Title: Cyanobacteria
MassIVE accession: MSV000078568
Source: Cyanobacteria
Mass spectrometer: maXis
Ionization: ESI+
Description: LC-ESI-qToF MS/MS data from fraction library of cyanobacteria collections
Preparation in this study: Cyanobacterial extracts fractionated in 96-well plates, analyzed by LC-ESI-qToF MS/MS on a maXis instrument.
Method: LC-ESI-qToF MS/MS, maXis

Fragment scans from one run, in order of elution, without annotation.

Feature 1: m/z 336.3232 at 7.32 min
peak_mz	319.3006	336.3265	301.2896	133.1048	320.3032	109.1056	221.2226	219.2128	119.0844	142.1236	235.2383	137.1301	121.1052	193.1552	212.1968	321.3058	174.0777	259.2467	226.2157	252.2309	242.8745	207.1877
Abund	1000	763	354	176	176	154	151	139	136	136	129	115	108	98	96	91	88	81	80	80	72	71

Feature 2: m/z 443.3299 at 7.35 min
peak_mz	443.3345	376.3168	299.1555	329.0996	276.1350	364.9941	205.0845	128.0445	235.1788	300.8378	309.2605	354.2562	294.2461	291.2086	296.8740	432.7467	280.9115	343.2194	121.0965	271.1176	297.0490	340.1529
Abund	1000	254	124	111	105	103	94	92	92	90	90	90	86	84	84	84	82	82	80	80	80	80

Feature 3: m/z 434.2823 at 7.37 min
peak_mz	434.2876	346.6516	404.3169	307.2407	372.2891	315.2393	302.2479	205.1216	245.0755	221.1259	322.2822	405.3144	307.1116	142.0849	314.1730	356.0679	197.0193	373.2578	369.2965	391.8248	431.4021	124.1201
Abund	1000	115	115	102	101	94	92	89	89	87	87	87	85	83	83	82	78	76	75	75	75	73

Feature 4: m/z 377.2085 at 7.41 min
peak_mz	377.2128	317.2077	374.3054	273.1860	328.2479	318.2070	375.2995	322.6681	217.0750	375.2509	100.0768	300.2269	344.9193	195.1203	367.6681	375.2171	175.9576	326.3395	352.1837	267.1958	347.2042	119.0854
Abund	1000	108	54	45	28	27	27	25	25	23	22	22	22	21	21	21	21	21	21	20	20	20

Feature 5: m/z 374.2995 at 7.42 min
peak_mz	317.2084	374.3004	372.2490	315.1615	322.6860	338.9901	105.0695	191.1135	259.1306	309.2008	372.1929	371.3042	346.1995	189.1239	284.0927	323.2869	337.2151	343.1842	306.2811	299.1966	330.9326	326.0088
Abund	1000	726	535	292	288	257	252	234	234	226	221	217	212	208	208	208	208	208	199	195	195	190

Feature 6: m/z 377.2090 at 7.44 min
peak_mz	377.2135	318.2159	317.2086	354.1395	255.1249	236.9276	261.1430	353.6714	362.0374	302.2414	356.2551	291.0213	357.1987	127.0485	157.0175	181.1005	327.1846	309.6731	345.2665	173.0600	228.2798	350.2362
Abund	1000	69	56	43	38	37	37	37	37	36	36	35	35	35	35	35	34	33	33	31	31	30

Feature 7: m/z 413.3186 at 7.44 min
peak_mz	413.3214	343.1506	307.1669	395.2751	366.2376	368.2747	273.1100	311.2582	284.8074	332.9230	373.2261	350.2809	398.2921	129.0552	406.2600	301.1860	326.9075	191.9066	215.2166	318.1325	333.1627	140.9600
Abund	1000	108	100	82	78	78	76	75	72	72	72	68	67	65	64	59	59	58	58	58	58	56

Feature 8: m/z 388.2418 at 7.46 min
peak_mz	388.2456	164.0670	385.2654	166.0866	222.1077	344.2060	386.2812	183.0692	311.9259	260.1585	262.1784	367.4542	263.1217	308.8857	386.2498	154.0983	367.1841	272.9161	299.9612	371.2487	100.0827	284.1261
Abund	1000	63	50	44	37	25	23	20	20	20	19	19	19	19	18	17	17	17	17	17	16	16

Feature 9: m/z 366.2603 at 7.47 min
peak_mz	366.2635	142.0868	350.2699	207.1735	351.2740	286.3109	316.3637	158.0786	348.3096	235.1846	320.2240	283.9248	350.1396	181.1916	149.9803	292.2265	300.9168	341.2031	144.0989	291.1811	364.2897	173.1334
Abund	1000	832	814	163	132	130	107	103	103	100	100	98	94	92	90	90	90	90	88	88	88	86

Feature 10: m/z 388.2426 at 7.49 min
peak_mz	388.2447	166.0824	385.2682	128.9624	258.9122	356.7057	383.2316	163.0498	189.8084	331.1637	137.0995	262.1789	365.1795	145.0968	149.0261	268.8212	324.6691	205.1980	134.1212	300.2435	355.3275	367.7399
Abund	1000	50	35	29	28	26	26	25	25	25	25	25	25	24	23	23	23	22	22	22	22	22

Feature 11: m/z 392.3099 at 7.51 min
peak_mz	392.3135	221.1749	390.2609	374.3016	250.1778	236.1613	290.2093	222.1810	375.3054	249.2076	164.1031	150.0893	178.1214	166.0824	192.1369	262.2114	291.2139	220.1670	262.1777	264.1926	179.1260	251.1808
Abund	1000	329	282	140	111	105	71	51	39	37	33	31	28	27	26	24	24	23	23	21	20	20

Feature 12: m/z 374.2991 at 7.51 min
peak_mz	372.2488	374.3019	282.1832	129.0709	195.1208	248.1944	107.0823	290.8377	365.7007	317.1767	244.1441	320.1910	272.9124	315.1749	328.1931	344.6783	176.1658	350.9067	174.0326	229.0801	307.2189	295.1610
Abund	1000	372	121	117	113	105	99	97	97	95	91	91	89	89	89	89	87	85	83	81	81	79

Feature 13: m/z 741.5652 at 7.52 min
peak_mz	374.3023	392.3140	369.2978	372.2502	373.2557	375.3036	390.2619	376.3158	393.3161	370.2975	377.3220	476.2988	291.2124	336.3208	337.3296	376.2576	369.3905	484.0839	373.2979	372.1883	371.1676	394.3126
Abund	1000	979	846	737	265	241	216	175	155	147	115	115	111	99	98	89	73	73	70	69	68	66

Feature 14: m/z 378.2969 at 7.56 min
peak_mz	378.3022	376.3165	217.1981	302.2408	142.0876	235.1970	376.2445	121.1008	111.0378	125.1311	195.1157	172.1189	261.1659	295.7193	357.2630	172.0823	302.7358	239.0711	300.9170	304.2649	119.0833	302.1647
Abund	1000	195	162	134	101	101	97	89	80	80	80	79	79	77	77	76	76	73	73	73	71	70

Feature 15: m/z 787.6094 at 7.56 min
peak_mz	418.2931	419.2967	392.3137	390.2612	166.0821	393.3191	420.2984	222.1113	391.2643	262.1763
Abund	1000	393	254	77	71	64	58	49	33	32

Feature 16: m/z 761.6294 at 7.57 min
peak_mz	392.3145	369.2966	393.3173	390.2612	262.1780	418.2895	370.3012	221.1755	391.2668	374.3027	263.1814	250.1727	394.3275	178.1204	758.4020	192.1339	261.1706	643.2866	264.1916
Abund	1000	407	379	271	268	84	71	66	64	57	53	50	49	47	39	37	32	32	30

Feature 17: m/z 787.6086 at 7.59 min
peak_mz	418.2931	419.2961	392.3144	262.1775	420.2983	393.3168	390.2609	166.0844
Abund	1000	291	274	97	74	63	60	53

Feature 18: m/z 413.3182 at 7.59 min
peak_mz	413.3217	411.3535	372.2566	397.3101	375.0669	406.2726	221.1258	151.1478	214.1175	95.0853	184.0833	333.1777	375.1633	401.0821	212.0663	98.0956	270.9143	53.9348	197.1086	317.2709	373.2267	164.0684
Abund	1000	125	119	119	111	109	102	93	93	89	86	86	81	81	79	77	75	74	70	70	70	68

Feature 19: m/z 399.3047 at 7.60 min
peak_mz	379.3039	378.3026	399.3079	142.0882	143.0902	380.3040	207.2097	235.2164	144.1006	124.0869	114.0534	379.2530	145.1043	109.1001	322.2301	111.0526	123.1132	194.9379	139.1043	341.6853	385.7888	362.3106
Abund	1000	766	583	318	298	274	119	108	98	97	93	73	72	63	62	61	61	60	58	58	58	57

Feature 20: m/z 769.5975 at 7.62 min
peak_mz	374.3045	418.2945	375.3063	369.2979	419.2955	376.3158	766.4136	372.2597	370.2999	373.2495	376.2414	765.4905	392.3149	402.2946	766.4892	403.2865	702.5699	229.0957	566.8927	404.3157	767.5260	635.9122
Abund	1000	452	307	163	124	92	61	56	55	53	48	48	47	47	41	40	39	38	38	37	35	35

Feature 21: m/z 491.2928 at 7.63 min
peak_mz	491.2987	262.1778	392.3111	263.1833	250.1017	312.1472	243.0975	460.2690	488.3690	225.1570	305.2061	338.2718	140.0705	452.2256	303.1754	390.2554	203.1052	242.2884	446.8620	131.0298	210.0448	242.0063
Abund	1000	375	237	189	164	146	118	117	117	109	106	104	97	95	89	89	87	87	87	86	86	84

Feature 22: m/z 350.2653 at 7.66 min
peak_mz	335.2944	142.1603	210.1871	350.2698	212.2043	209.1516	226.1763	175.1480	317.2815	151.1468	336.3031	142.0857	348.2518	143.1656	121.1019	144.1038	228.1990	334.3101	193.1605	109.1005	95.0848	299.2769
Abund	1000	700	459	455	414	350	350	341	282	248	241	239	239	234	218	198	184	175	168	164	159	152

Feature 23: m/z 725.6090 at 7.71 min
peak_mz	374.3039	375.3042	376.3146	350.2699	392.3311
Abund	1000	351	109	50	36

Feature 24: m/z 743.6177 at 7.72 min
peak_mz	374.3031	375.3035	376.3048	418.2922	377.3096	390.2694	392.3212	496.0117	504.3444	179.0734	389.2425	415.2719	550.1354	611.8076	721.4445	264.9362	130.0816	258.3174	404.2891	464.1967	550.2475	607.3359
Abund	1000	384	122	103	100	70	70	70	69	64	64	63	63	62	62	60	59	57	57	57	57	57

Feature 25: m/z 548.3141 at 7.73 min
peak_mz	548.3192	324.1414	227.0893	176.0697	325.1440	281.0989	326.1480	344.2134	545.3561	228.0944	338.1672	322.1291	229.0939	380.1721	149.0774	378.1464	464.2964	325.1780	325.3264	424.1282	430.3071	324.2789
Abund	1000	311	133	112	92	37	28	28	24	23	20	20	15	14	13	13	13	12	12	12	12	12

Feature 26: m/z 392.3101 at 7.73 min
peak_mz	392.3141	390.2626	262.1789	263.1768	374.3014	221.1767	250.1785	166.0838	192.1440	264.1787	222.1768	378.3006	303.1774	207.1590	236.1626	251.1858	294.1674	261.1369	289.2181	208.1359	213.1197	356.6989
Abund	1000	860	660	270	236	180	130	115	108	98	92	91	81	74	73	71	71	67	65	64	62	62

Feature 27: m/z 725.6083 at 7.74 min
peak_mz	374.3052	375.3082	709.4446	207.1074	723.4078	576.2349	90.9791	447.8224	548.3257	572.8430	290.2108	347.2260	262.1832	469.2501	414.8462	241.0725	295.1617	359.2106	430.2658	320.2273	372.2615	592.3344
Abund	1000	197	142	108	101	100	89	84	84	81	80	80	76	76	73	70	69	69	69	67	67	67

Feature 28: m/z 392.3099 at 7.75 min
peak_mz	390.2624	392.3133	262.1777	374.3054	221.1747	250.1773	233.1774	261.1661	263.1785	225.1571	107.0845	264.2172	290.2097	178.1042	195.1266	238.1781	344.8524	371.1565	206.1602	319.1807	372.6996	122.0597
Abund	1000	977	629	468	209	183	162	142	113	106	104	101	99	97	97	95	90	88	85	85	85	83

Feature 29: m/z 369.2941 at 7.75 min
peak_mz	369.2975	350.2676	142.0853	351.2716	367.1832	264.7092	352.2767	267.1109	298.9382	207.1745	344.3795	352.9756	350.1916	109.1041	335.2964	266.9060	238.8893	329.3700	107.0845	298.1747	350.3481	114.0550
Abund	1000	375	159	100	76	68	65	58	56	55	55	55	54	52	50	49	47	47	44	44	44	43

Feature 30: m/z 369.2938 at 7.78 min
peak_mz	369.2953	350.2676	351.2723	207.1737	161.1357	65.9306	130.0904	179.1742	352.2737	218.0932	324.0231	128.0734	104.0618	226.9103	301.2202	322.1884	325.8643	205.1153	221.1489	367.1865	193.9271	350.1326
Abund	1000	240	106	77	44	42	41	41	39	38	38	37	37	36	35	34	33	33	32	31	31	31

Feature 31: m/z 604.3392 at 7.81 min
peak_mz	604.3461	380.1690	283.1130	602.3585	347.2569	350.2723	374.3096	191.1108	158.9655	378.1574	381.1695	345.0968	226.1260	250.0987	449.7408	498.8394	128.0804	253.0852	266.0064	468.8880	362.9169	492.7458
Abund	1000	440	260	165	115	106	102	89	87	86	83	76	74	74	73	73	70	70	70	70	65	65

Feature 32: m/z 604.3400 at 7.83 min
peak_mz	604.3457	380.1695	283.1146	381.1677	602.3613	284.1213	602.2560	169.0439	382.1818	337.1261	601.3820	360.1774	176.0675	374.3006	250.1147	380.2150	401.2419	350.2669	294.2156	177.1214	546.2125	372.2498
Abund	1000	607	193	184	114	90	86	84	82	81	74	73	72	65	60	60	60	58	56	53	53	51

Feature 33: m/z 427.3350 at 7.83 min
peak_mz	427.3401	163.0783	181.0982	313.8876	404.1616	60.8871	316.2263	367.9434	315.2184	314.9887	409.3522	288.9203	241.0790	226.9501	152.9617	235.1210	158.9567	385.2226	292.9095	381.3523	267.2026	390.2582
Abund	1000	110	110	102	99	97	90	88	87	81	80	78	76	72	69	69	67	67	65	65	64	64

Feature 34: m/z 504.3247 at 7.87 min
peak_mz	504.3292	501.3773	374.2605	250.1041	375.2704	501.3497	502.3115	444.2958	494.7096	502.3853	429.3607	372.2499	376.2783	231.1640	292.1161	345.2264	476.3782	378.1996	467.2938	484.4224	501.0870	130.0363
Abund	1000	113	93	92	59	51	47	47	46	45	39	36	35	33	33	33	33	32	32	32	32	32

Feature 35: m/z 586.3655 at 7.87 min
peak_mz	586.3728	372.2543	193.1202	142.0857	390.2597	584.3500	211.1363	137.0532	374.2849	350.2652	311.1885	418.7228	144.1111	176.0739	220.1178	147.0770	523.3517	336.2547	392.3095	225.1574	513.2518	308.1903
Abund	1000	641	293	269	118	118	114	108	108	105	103	103	101	99	93	92	90	86	86	84	84	82

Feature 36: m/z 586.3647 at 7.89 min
peak_mz	586.3704	372.2513	390.2614	193.1207	373.2522	237.1107	350.2676	374.2580	207.1763	309.2070	143.0855	511.8055	580.8407	499.2665	135.1168	417.3027	144.1030	579.2875	133.1001	142.0850	375.2598	569.3379
Abund	1000	246	60	59	52	49	47	46	44	36	30	30	29	27	27	27	26	26	25	25	24	24

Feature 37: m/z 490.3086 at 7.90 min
peak_mz	490.3154	266.1379	176.0693	169.0857	264.1189	155.1553	346.6813	150.0902	197.0975	169.0334	347.1039	214.0331	422.2859	365.1691	452.2561	223.0959	465.7947	247.1270	280.1448	335.1790	289.9262	488.0941
Abund	1000	101	75	66	64	52	49	46	46	45	45	44	42	40	40	38	37	36	36	36	35	35

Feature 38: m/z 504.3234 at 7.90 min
peak_mz	504.3275	374.2664	250.1101	501.3363	502.3119	502.3727	177.0789	501.3866	480.1870	271.8489	105.0738	462.3303	172.0328	437.3590	187.1094	393.2208	298.2061	354.2113	375.1210	310.2133	398.1777	135.0798
Abund	1000	165	150	120	101	88	82	82	79	74	72	71	69	68	66	66	65	65	65	63	61	60

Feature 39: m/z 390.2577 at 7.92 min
peak_mz	390.2620	262.1770	319.3017	337.3357	250.1779	263.1845	375.3057	336.3336	221.1769	354.3534	266.2531	167.0878	192.1011	260.1696	240.2326	207.2105	222.1777	123.1154	137.0974	135.0543	147.1131	220.1669
Abund	1000	192	129	96	94	80	78	63	60	58	57	56	56	54	51	49	49	47	47	45	45	43

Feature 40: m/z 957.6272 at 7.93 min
peak_mz	490.3126	491.3147	492.3149	293.1067	329.2077	493.3733	493.3246	483.3407	390.2896	494.5560	398.1853	266.1310	267.1432	779.7301	955.6273	410.0200	495.2938	768.7867	226.9467	504.3488	690.4153	705.2261
Abund	1000	599	223	92	92	92	87	85	83	82	80	77	77	75	75	74	72	72	69	67	67	67

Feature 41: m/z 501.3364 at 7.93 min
peak_mz	501.3366	374.2627	375.2673	390.2571	254.1343	158.9665	204.1051	262.1832	263.1380	416.2865	199.0835	306.8568	317.1751	359.1879	350.0616	498.3348	107.0557	226.9531	308.1761	338.6713	498.2971	424.2798
Abund	1000	573	520	493	440	393	367	347	333	327	313	313	313	313	307	307	293	293	293	287	287	280

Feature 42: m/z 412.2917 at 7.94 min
peak_mz	376.3190	412.2960	377.3211	378.3265	314.2578	401.9038	159.1198	101.0349	215.1294	309.1976	221.9423	366.2349	232.1881	157.0951	335.2519	388.2558	243.0545	394.3219	396.1469
Abund	1000	353	247	93	64	47	40	38	38	35	34	34	33	32	31	31	31	31	31

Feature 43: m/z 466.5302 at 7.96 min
peak_mz	450.3227	466.5367	451.3203	243.1436	242.1421	452.3180	244.1511	266.2159	462.5615	271.2651	136.0787	334.9568	449.2475	389.1505	258.8937	349.1873	450.7463	378.8541	464.3054	350.8779	361.1827	450.3823
Abund	1000	240	110	107	104	97	78	76	76	69	66	62	61	60	58	58	58	57	57	56	54	54

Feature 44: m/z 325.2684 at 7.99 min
peak_mz	325.2725	215.9269	273.1925	236.0952	211.1542	313.6826	300.9272	250.1055	323.2464	308.2600	279.0995	284.2872	306.2818	97.0634	261.2558	279.7816	248.9573	323.3512	212.1154	235.1634	286.3245	285.2882
Abund	1000	100	94	92	87	86	84	79	77	76	74	73	71	69	69	69	68	66	65	63	60	55

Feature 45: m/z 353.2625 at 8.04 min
peak_mz	353.2672	249.1488	335.2917	331.3012	351.2663	145.0996	289.2909	336.3060	332.3086	133.1001	220.9319	351.2024	338.3452	128.1189	279.1331	137.1348	187.0768	277.1780	156.1710	336.2521	208.1831	240.9615
Abund	1000	165	138	99	95	83	63	62	60	52	51	51	50	48	48	46	46	45	44	44	43	43

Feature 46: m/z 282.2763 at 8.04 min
peak_mz	282.2796	265.2531	149.1311	248.2457	109.1017	212.2039	247.2442	142.1197	244.1449	97.1049	254.1441	153.1271	134.9388	156.1859	170.1641	151.1479	195.1707	125.0889	128.1066	165.1615	205.1862	265.2930
Abund	1000	426	206	202	152	134	128	125	112	94	91	89	86	86	86	85	85	83	80	78	77	75

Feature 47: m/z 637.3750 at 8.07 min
peak_mz	637.3821	316.1497	353.2657	413.2031	414.2100	634.3855	427.2205	304.2578	354.2642	317.1552	463.2904	635.3655	318.1601	353.2117	194.0857	244.0919	189.0884	240.1834	302.8537	329.2404	342.2190	334.1594
Abund	1000	316	293	266	134	134	125	110	108	99	97	91	79	76	74	69	65	65	65	65	65	63

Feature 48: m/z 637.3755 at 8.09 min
peak_mz	637.3806	413.2054	316.1537	353.2617	462.2819	634.3945	414.2081	444.2675	344.2182	635.3889	634.4470	317.1597	618.3994	635.4432	238.1024	176.0676	349.2202	84.9376	138.0544	497.7415	445.2816	464.2903
Abund	1000	155	146	74	73	54	53	43	39	34	29	28	27	26	26	25	24	24	23	22	21	21

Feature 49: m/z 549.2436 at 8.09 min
peak_mz	549.2477	547.2328	531.2532	436.2278	324.1353	521.2565	476.2145	270.1480	475.2002	137.0996	263.1217	398.8883	128.0691	228.0874	438.2662	486.0264	520.2121	510.3019	415.3081	264.1299	423.2691	433.2001
Abund	1000	102	96	92	84	83	76	75	75	72	72	69	67	67	63	63	63	62	60	59	59	59

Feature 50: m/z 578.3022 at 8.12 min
peak_mz	578.3071	95.0891	330.2449	576.3543	430.7406	519.2524	479.2361	557.1882	192.0501	250.1094	347.2185	350.2758	428.3234	567.7949	355.2981	576.4785	446.8750	249.1772	392.2540	442.2756	514.3296	323.1437
Abund	1000	74	71	69	65	62	58	57	56	56	53	53	53	53	52	52	51	50	50	50	50	49

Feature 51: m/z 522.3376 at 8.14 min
peak_mz	522.3420	314.1549	316.1758	317.1788	304.2322	400.2693	301.0656	266.2110	137.1324	445.7905	340.0427	484.8079	274.0256	452.1839	508.3397	519.7109	351.2730	428.1795	93.0718	107.0867	381.6911	481.1424
Abund	1000	109	93	59	56	54	52	51	50	50	47	47	45	44	44	42	41	41	41	41	41	41

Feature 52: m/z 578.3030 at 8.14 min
peak_mz	578.3096	563.4030	564.4259	250.1082	575.4184	348.1688	350.2554	154.0885	242.0717	401.3053	96.0425	142.0896	160.1305	238.0996	335.1825	383.1935	546.2166	274.1046	355.1407	445.2527	251.2048	307.1360
Abund	1000	51	37	30	27	27	26	25	24	24	23	23	22	22	22	22	22	21	21	21	20	20

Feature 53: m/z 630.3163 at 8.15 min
peak_mz	562.3355	563.3391	338.1587	241.1052	339.1578	564.3399	176.0705
Abund	1000	333	251	132	129	112	100

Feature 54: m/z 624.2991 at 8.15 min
peak_mz	624.3053	314.0918	456.1509	161.0133	260.0787	228.0496	242.0699	281.1417	257.1397	562.3425	329.1581	143.0049	224.0587	266.0706	315.0965	210.0439	239.1285	450.7672	353.2940	621.3660	319.0922	66.9822
Abund	1000	473	283	224	206	194	182	180	178	158	154	146	145	145	135	133	127	123	121	119	117	113

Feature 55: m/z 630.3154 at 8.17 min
peak_mz	562.3353	563.3351	338.1573	176.0670	241.1052	564.3438	242.1062	339.1642	177.0727	565.3323	295.1128
Abund	1000	408	289	119	111	96	42	42	34	33	32

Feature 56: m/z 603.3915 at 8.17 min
peak_mz	603.3970	379.2211	282.1672	462.2821	380.2241	134.0939	601.4238	376.8576	337.1824	542.2700	193.1165	158.9641	278.2259	461.3636	556.7660	310.6621	376.3362	177.0683	361.2507	372.2507	380.1684	258.1288
Abund	1000	280	180	149	143	102	102	98	96	91	89	85	85	83	83	82	82	80	80	80	80	78

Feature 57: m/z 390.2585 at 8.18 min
peak_mz	390.2608	336.3359	207.1162	231.0794	349.1873	388.1774	226.2160	111.0820	176.0634	374.3056	250.1084	277.2542	135.1192	147.1157	233.1140	336.1855	179.1828	222.1129	337.3242	320.3024	277.1647	354.3275
Abund	1000	128	101	101	82	80	79	77	77	75	72	72	71	69	67	66	64	64	64	63	61	59

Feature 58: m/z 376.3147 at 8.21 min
peak_mz	376.3187	317.2105	374.3029	277.0748	351.1533	367.7289	369.1922	155.0683	273.1496	316.1796	353.7053	233.0225	319.0492	246.1108	370.2063	374.2677	253.2148	318.2105	373.2763	294.1707	364.1462	374.3513
Abund	1000	111	66	34	32	32	31	30	29	28	27	26	26	25	25	24	23	23	23	22	22	22

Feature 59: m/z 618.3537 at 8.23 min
peak_mz	618.3610	394.1802	616.3730	392.1642	297.1308	373.2511	372.2515	395.1870	559.5255	615.3893	597.4387	333.2392	334.2411	390.2683	250.1045	317.2010	352.1573	142.0824	395.2238	605.9139	129.0756	277.1742
Abund	1000	357	218	117	113	96	81	76	69	68	66	61	56	54	52	52	52	51	51	51	50	50

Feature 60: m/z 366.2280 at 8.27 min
peak_mz	350.2715	366.2303	133.0517	338.2375	337.1712	336.2253	111.0819	252.9775	319.6932	151.0939	142.1062	244.2193	347.3336	142.0846	157.0974	361.1294	352.2770	351.2650	271.0682	351.3288	321.2396	242.0376
Abund	1000	352	259	237	226	207	200	189	189	182	178	178	178	170	170	170	167	163	156	148	141	133

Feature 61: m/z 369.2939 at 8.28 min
peak_mz	369.2979	350.2692	142.0870	351.2720	329.0847	331.7982	338.6600	321.1394	339.0594	144.1037	281.1980	202.0656	105.0694	366.6723	208.1856	266.0743	367.7234	137.0926	232.9343	161.1343	172.0221	179.1798
Abund	1000	173	33	33	21	20	19	19	19	18	18	18	17	17	16	16	16	15	15	15	15	15

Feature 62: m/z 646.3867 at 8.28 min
peak_mz	646.3914	422.2155	325.1649	548.3165	530.3090	324.1415	227.0911	380.1678	476.2906	381.1702	423.2095	344.2238	308.1431	117.0739	366.2386	367.2786	477.3119	263.1346	459.2833	135.8858	309.1515	374.2766
Abund	1000	275	264	248	115	113	105	100	100	93	89	86	65	51	51	51	51	50	49	48	47	47

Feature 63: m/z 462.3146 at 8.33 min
peak_mz	462.3193	390.2553	385.1672	437.2919	363.2998	314.6739	352.3068	143.0925	249.1772	415.9778	240.0968	450.5219	166.0839	222.1064	131.0846	279.2691	376.3127	425.3339	432.8250	274.1484	125.0954	164.0683
Abund	1000	86	69	59	55	53	53	52	50	48	47	47	46	46	45	45	45	45	45	44	43	43
